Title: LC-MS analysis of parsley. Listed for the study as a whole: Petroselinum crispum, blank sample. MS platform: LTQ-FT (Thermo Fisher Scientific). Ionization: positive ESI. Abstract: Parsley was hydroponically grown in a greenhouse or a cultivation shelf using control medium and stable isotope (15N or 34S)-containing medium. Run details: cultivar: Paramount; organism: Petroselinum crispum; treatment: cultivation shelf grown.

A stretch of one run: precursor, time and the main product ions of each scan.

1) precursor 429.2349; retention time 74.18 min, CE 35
353.2985, 100
385.3438, 4
396.2760, 2

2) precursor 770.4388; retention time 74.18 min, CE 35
514.2966, 100
711.4305, 54
725.5936, 51
755.6304, 49
506.6642, 49
754.4250, 38
736.4908, 38
612.3019, 27
565.4627, 23
530.5215, 23
526.5334, 23
593.5551, 22
737.2020, 21
673.6393, 21
453.3033, 21
407.3237, 20
668.8536, 17
739.7014, 17
524.7822, 17
643.1420, 16
621.4019, 16
430.3523, 16
713.0306, 16
727.7235, 16
531.3723, 15
299.2850, 15
729.9260, 15
384.1869, 15
583.1848, 15
561.6408, 14
733.5779, 13
294.2502, 12
696.3410, 11
652.0634, 10
357.3174, 10
439.5165, 10

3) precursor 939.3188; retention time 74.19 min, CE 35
894.8177, 100
906.6392, 93
920.3777, 90
921.5079, 43
791.4969, 41
735.6096, 39
672.9987, 35
818.2752, 35
761.6426, 32
545.2523, 26
661.5783, 24
601.5867, 23
754.4241, 21
825.5999, 17
561.4168, 16
835.6426, 16
680.7416, 15
435.4059, 15
879.0266, 15
869.2414, 14
599.5016, 14
771.3901, 14
690.7694, 14
679.3306, 13
664.2371, 13
809.4185, 13
341.9785, 12
832.8685, 12
639.3941, 12
706.5116, 12
842.3598, 12
395.3886, 11
580.3160, 11
845.0298, 11
577.9035, 11
726.5515, 10

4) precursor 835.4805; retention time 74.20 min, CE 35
818.3091, 100
791.4089, 64
715.3863, 51
429.3141, 47
760.5132, 41
792.4417, 38
353.0463, 38
759.7037, 35
716.7406, 32
533.1533, 25
748.3360, 23
674.4179, 21
750.3224, 19
826.8186, 15
775.4166, 15
448.0284, 15
690.3651, 15
423.4792, 14
776.6700, 14
795.1550, 14
683.4749, 14
806.3298, 12
331.0740, 11
658.7308, 11
773.8654, 11
364.2296, 11
819.2928, 10
764.8164, 10
820.5501, 10
605.6649, 10
562.2060, 10
653.7018, 9
799.5455, 9
821.2520, 9
807.8990, 9
684.6562, 9

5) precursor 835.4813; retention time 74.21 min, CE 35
429.4024, 100
715.7075, 60
791.6675, 47
759.4853, 46
822.3637, 32
818.4333, 26
353.4037, 22
716.6323, 22
817.6072, 20
760.6096, 18
792.6323, 16
790.1840, 16
683.5258, 16
714.8642, 15
684.6450, 12
659.5395, 11
743.0071, 11
748.9033, 10
453.8571, 10
756.3017, 8
763.7828, 8
636.1735, 8
808.3118, 7
671.5507, 7
550.3672, 7
690.4053, 7
359.1515, 6
558.1398, 6
749.8312, 6
774.5412, 6
721.6716, 6
719.5038, 6
430.7828, 6
773.2699, 6
522.0590, 6
805.8461, 6

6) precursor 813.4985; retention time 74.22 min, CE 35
796.3105, 100
571.9763, 43
797.0643, 41
669.5964, 34
598.0665, 25
502.3940, 25
683.7547, 24
696.6436, 22
518.4183, 22
800.6891, 21
581.0998, 18
391.3019, 18
778.6924, 18
509.5884, 17
539.6375, 17
667.4096, 17
694.6689, 16
770.5638, 14
652.3171, 13
675.4076, 13
299.1518, 12
330.0174, 11
644.3766, 11
756.6133, 11
524.4124, 10
573.0052, 10
768.3322, 10
267.3033, 10
497.4873, 9
734.4816, 9
433.3764, 9
364.0302, 8
640.5795, 8
805.6959, 7
538.3116, 7
795.1361, 7

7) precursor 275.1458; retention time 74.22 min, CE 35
129.0105, 100
143.0727, 62
149.0609, 61
117.0023, 58
177.0039, 57
191.0571, 48
131.0393, 47
163.1104, 44
115.0294, 39
157.1777, 38
134.9480, 35
90.9594, 34
171.0455, 34
155.1133, 32
145.0448, 30
205.1494, 28
141.1085, 26
104.9512, 25
128.0364, 25
218.2395, 25
126.9315, 23
164.9769, 22
257.2189, 20
173.1777, 19
186.9956, 18
169.0595, 18
219.1639, 18
162.0135, 18
190.0793, 17
159.1083, 17
213.2532, 15
189.0489, 15
158.1944, 14
204.1377, 14
112.9331, 12
247.2330, 12

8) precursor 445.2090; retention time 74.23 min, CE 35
369.2361, 100
375.2816, 18
401.4109, 15
427.3446, 13
399.2904, 13
381.1593, 7
371.3239, 6
436.3962, 5
398.3222, 5
384.3739, 4
407.7384, 4
429.2596, 3
372.0366, 3
389.2786, 3
421.3763, 3
428.4572, 3
409.3144, 3
277.2935, 3
324.2480, 2
355.2318, 2
418.8350, 2

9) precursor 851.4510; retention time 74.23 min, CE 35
807.4849, 100
775.3936, 80
731.5845, 41
699.6165, 39
763.3739, 24
833.5117, 7
757.5948, 7
419.2900, 5
713.1190, 4
832.5732, 4
776.0627, 3
743.7001, 3
841.9248, 3
730.0490, 3
764.2745, 3
526.6268, 3
830.0862, 3
553.4636, 2
721.2048, 2
315.3489, 2
705.5067, 2

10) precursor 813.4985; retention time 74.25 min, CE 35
796.5687, 100
795.8554, 37
769.3801, 32
634.2366, 21
642.8580, 21
572.1455, 19
554.7014, 15
718.4139, 14
709.2407, 12
552.0670, 12
749.8044, 12
786.8230, 11
636.5301, 11
442.2573, 10
683.1959, 10
497.2826, 10
524.4871, 10
388.1282, 9
797.4379, 8
633.5872, 8
670.7087, 8
794.2468, 8
400.1534, 8
282.2528, 7
390.3670, 7
650.5167, 7
758.3095, 7
667.4571, 7
799.4809, 7
601.6549, 7
518.6191, 7
529.4597, 7
751.4326, 6
577.3317, 6
565.5296, 6
434.4868, 5

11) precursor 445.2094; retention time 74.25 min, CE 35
369.3021, 100
427.2972, 20
375.3879, 19
401.3201, 13
399.2738, 8
426.4202, 6
435.4845, 4
371.7318, 4
424.2103, 3
413.2691, 3
384.1344, 3
387.2421, 2
389.7163, 2
296.2453, 2
332.2811, 2

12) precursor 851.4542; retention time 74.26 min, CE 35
807.5928, 100
775.5335, 99
731.5621, 70
699.5677, 49
763.5375, 14
729.8787, 13
834.4047, 13
806.8336, 10
789.0262, 7
419.3909, 7
833.4991, 7
790.7101, 7
548.4043, 5
592.1253, 4
832.5303, 4
705.6708, 3
412.3547, 3
758.5132, 3
353.9998, 3
764.8007, 3
544.3664, 3
669.3117, 2
717.7113, 2
805.1590, 2
819.6135, 2
776.6230, 2
688.2215, 2
608.9615, 2
612.3514, 2
682.3467, 2
445.3143, 2
592.8372, 2

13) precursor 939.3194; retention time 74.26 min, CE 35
921.4633, 100
922.5669, 94
924.3109, 82
599.3539, 70
811.0717, 68
635.2504, 63
896.3786, 62
903.4932, 54
735.7240, 42
793.2139, 41
881.0158, 39
890.4308, 37
770.4400, 35
695.2332, 30
923.4791, 29
892.9169, 29
866.4968, 27
844.3173, 25
907.3943, 24
589.3930, 22
631.5604, 22
886.0212, 21
783.3779, 20
893.5194, 20
864.4935, 20
784.4266, 18
800.8212, 17
809.9014, 16
794.4644, 16
603.6896, 16
904.6672, 15
587.2480, 15
860.5400, 15
398.3954, 15
863.0391, 14
666.1360, 14

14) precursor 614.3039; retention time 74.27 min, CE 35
596.3293, 100
595.4213, 69
581.5320, 63
432.9913, 43
540.0217, 41
570.6009, 39
467.3888, 38
355.3207, 38
478.4600, 32
483.2015, 29
539.1038, 27
575.3164, 26
507.1778, 25
391.3642, 25
381.1124, 24
466.1882, 23
590.8162, 23
473.9808, 23
492.7325, 22
454.4517, 20
422.4799, 19
583.5812, 19
461.4866, 19
576.3873, 18
555.3914, 17
395.3887, 16
411.2404, 15
527.4948, 15
377.6520, 15
537.5952, 15
597.4274, 14
396.3939, 14
533.2993, 14
435.6739, 14
274.1352, 13
530.7587, 13

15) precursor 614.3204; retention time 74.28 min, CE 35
595.4578, 100
596.4136, 40
600.2513, 38
492.3068, 37
579.2748, 32
605.7969, 31
485.1334, 30
389.0537, 27
552.3421, 26
582.8791, 26
565.2795, 21
488.4713, 20
561.2215, 20
365.1730, 19
465.5015, 18
432.2581, 18
484.5280, 17
543.4345, 17
581.5512, 16
471.3126, 16
586.2474, 16
539.9754, 16
452.0922, 15
274.3376, 15
489.5177, 15
525.6457, 14
597.5862, 14
407.2253, 14
437.2992, 14
467.4561, 14
327.2748, 13
438.7562, 13
317.8965, 13
415.4320, 13
540.6091, 12
545.5343, 12

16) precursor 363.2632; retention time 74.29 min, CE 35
320.2532, 100
331.2751, 92
346.3669, 66
345.2947, 44
137.0847, 16
263.2692, 15
151.0513, 14
328.4022, 14
314.3694, 11
344.3822, 10
265.1591, 10
131.9561, 9
247.0722, 8
245.2652, 7
280.3162, 6
313.3366, 6
335.0367, 6
286.2525, 5
303.2992, 5
205.0976, 4
318.1761, 4
272.3246, 3
161.2103, 3
291.2476, 2
285.1967, 2

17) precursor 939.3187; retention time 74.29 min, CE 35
810.4043, 100
922.4466, 80
896.1550, 61
748.7537, 59
819.1652, 50
811.6915, 50
923.6397, 48
563.5955, 46
646.6237, 36
465.7939, 35
921.4428, 34
492.7473, 32
635.4653, 30
501.3915, 30
593.6723, 28
502.1302, 28
773.2038, 28
777.5750, 27
680.5070, 26
373.0536, 25
801.5123, 25
632.3680, 24
865.8014, 24
792.8788, 24
625.0576, 23
543.2846, 22
565.4410, 22
446.3730, 22
532.7756, 21
547.4756, 21
448.8720, 20
917.0659, 19
663.5443, 19
480.5204, 19
800.0172, 19
793.5450, 18

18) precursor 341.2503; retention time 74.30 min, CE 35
323.2828, 100
256.1442, 6
247.2873, 5
135.0480, 4
322.3444, 3
120.9767, 3
147.0216, 3
313.2564, 3
203.0902, 2
161.0840, 2
231.1341, 2
217.0496, 2
299.2802, 2

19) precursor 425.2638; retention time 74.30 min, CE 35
393.2752, 100
407.3459, 9
381.2892, 8
342.3048, 7
389.3694, 4
375.3171, 3
406.6858, 3
331.3115, 2

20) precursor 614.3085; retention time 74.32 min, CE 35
595.5341, 100
596.4434, 86
578.3424, 43
556.6127, 43
420.1721, 32
583.4050, 30
570.3273, 29
467.4412, 25
327.3001, 24
411.8320, 23
427.2850, 22
369.3814, 22
573.7110, 22
564.9789, 22
455.5411, 20
346.3956, 20
332.3229, 19
240.1393, 19
579.0219, 18
499.4705, 18
568.4138, 17
592.1581, 15
342.0991, 15
540.4273, 15
485.1572, 14
571.4708, 14
359.3129, 14
470.4184, 14
597.8430, 14
294.9993, 14
567.4626, 13
462.2789, 13
415.1312, 13
569.3487, 13
492.7984, 13
372.7308, 12

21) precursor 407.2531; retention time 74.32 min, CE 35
391.3303, 100
390.4748, 81
321.2439, 68
322.2358, 51
346.3266, 35
320.2198, 23
364.3280, 19
347.4237, 19
376.3253, 16
373.2895, 15
377.3136, 14
332.3355, 13
348.3732, 11
333.2440, 10
365.3347, 10
392.3423, 9
331.3845, 8
351.3572, 7
349.2123, 5
363.2062, 5
345.1671, 5
292.3109, 4
330.2318, 4
359.2200, 3
358.3234, 3
372.2222, 3
355.3675, 3
304.3062, 3
237.0741, 3
290.2881, 3
291.1094, 3
335.2891, 3

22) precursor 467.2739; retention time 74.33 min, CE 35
435.3048, 100
449.3759, 4

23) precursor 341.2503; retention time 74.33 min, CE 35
323.2578, 100
247.3025, 4
121.0726, 4
135.1395, 4
305.1624, 4
256.2325, 4
245.3049, 2
295.1869, 2
147.0178, 2

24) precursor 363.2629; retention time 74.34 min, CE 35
320.2995, 100
331.3523, 61
346.3957, 49
345.3780, 38
328.3404, 14
151.0651, 12
314.2474, 11
263.3102, 9
136.9423, 8
131.8798, 7
247.2557, 6
344.3500, 5
318.3791, 4
288.3597, 4
161.1096, 4
287.3339, 3
193.0536, 3
221.2159, 3
335.3991, 3
280.0910, 2
304.3645, 2
205.2274, 2
272.2498, 2
285.3366, 2
334.3376, 2
140.0789, 2
286.3524, 2
313.2437, 2

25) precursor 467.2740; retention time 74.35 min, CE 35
435.2834, 100
449.3393, 2

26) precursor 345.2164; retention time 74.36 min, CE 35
328.2653, 100
300.1139, 66
284.2370, 37
327.2303, 27
191.0153, 15
326.2737, 15
302.2999, 11
176.1367, 5
148.0049, 5
219.1564, 5
174.0154, 5
246.2124, 4
272.2073, 4
282.3105, 4
179.1210, 3
206.0672, 3
301.2920, 3
193.0586, 3
286.3063, 3
202.1671, 3
192.0509, 2

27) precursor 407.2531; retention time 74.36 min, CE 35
391.2847, 100
390.3705, 67
321.2797, 41
322.2563, 29
346.3692, 21
364.4408, 18
377.3622, 16
320.3301, 15
373.4007, 11
333.3762, 11
348.3657, 10
365.4381, 10
376.2319, 9
392.3599, 8
347.3420, 8
331.3584, 7
400.3834, 5
289.3238, 4
330.2599, 4
349.3897, 4
290.2434, 3
291.3495, 3
363.3463, 3
372.3252, 3
358.2050, 3
307.2757, 3
345.4026, 2
315.2805, 2
337.0929, 2
351.1697, 2

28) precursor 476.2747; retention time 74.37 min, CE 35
335.3646, 100
458.1898, 8
467.3046, 4
243.2712, 2

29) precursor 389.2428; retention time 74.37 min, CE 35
340.2795, 100
357.3330, 90
358.2585, 54
341.2808, 48
372.3119, 41
371.3380, 33
303.3018, 17
354.3256, 14
347.3232, 12
329.3010, 12
320.3112, 12
330.3572, 11
312.3230, 10
313.3450, 9
298.2360, 9
373.2233, 9
345.4155, 8
322.2890, 8
346.3593, 8
321.2663, 7
278.3355, 7
302.2733, 6
205.1598, 6
376.2809, 6
246.2618, 6
355.3404, 6
304.2913, 6
274.2642, 6
222.1573, 5
178.1291, 5
217.1395, 5
275.2544, 5
229.1520, 5
328.3144, 5
348.3601, 5
314.3474, 5

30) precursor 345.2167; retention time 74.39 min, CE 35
328.2733, 100
300.1731, 72
284.1998, 38
327.2503, 27
191.0002, 15
326.3087, 14
302.2197, 13
174.1149, 6
176.1229, 6
272.2473, 6
219.1440, 5
148.0630, 4
179.0861, 4
282.2138, 4
303.3251, 3
309.0644, 3
286.2754, 3
193.1722, 3
192.1176, 3
206.1601, 2
258.2005, 2
246.1830, 2
285.3470, 2
202.0672, 2
218.2105, 2
301.1757, 2
